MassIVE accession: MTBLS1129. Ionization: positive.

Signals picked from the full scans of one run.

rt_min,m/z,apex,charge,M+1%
7.62,282.277,3.4e4,1,22
7.62,313.273,1.3e4,1,22
7.62,425.286,1.1e4,1,27
7.64,510.354,1.2e4,1,25
7.64,544.374,1.1e4,1,29
7.65,229.142,5.4e3,-,-
7.65,524.404,1.3e4,1,26
7.65,639.290,5.0e3,-,-
7.66,313.254,2.6e4,1,22
7.66,331.593,9.3e3,-,-
7.66,385.179,8.1e3,-,-
7.66,665.465,6.8e3,-,-
7.66,353.234,6.8e3,-,-
7.66,295.241,5.6e3,-,-
7.66,247.167,6.5e3,-,-
7.67,443.217,5.8e3,-,-
7.67,506.359,2.3e4,1,25
7.67,689.401,4.5e3,-,-
7.68,588.438,6.8e3,1,42
7.68,528.336,5.8e3,-,-
7.68,482.325,4.9e3,-,-
7.68,189.164,1.7e4,-,-
7.68,343.286,1.7e4,-,-
7.68,577.519,1.0e4,1,40
7.68,614.449,9.6e3,1,31
7.68,121.100,6.4e3,-,-
7.68,401.287,4.8e3,-,-
7.69,319.194,3.5e4,1,18
7.69,565.313,3.4e4,1,26
7.69,790.559,3.0e4,1,34
7.69,748.525,2.7e4,1,48
7.69,335.166,2.3e4,1,22
7.69,796.586,2.2e4,-,-
7.69,741.533,2.2e4,-,-
7.69,175.148,1.9e4,1,14
7.69,666.484,1.8e4,1,37
7.69,161.132,1.7e4,-,-
7.69,546.360,1.7e4,-,-
7.69,816.580,1.7e4,1,28
7.69,413.266,1.6e4,-,-
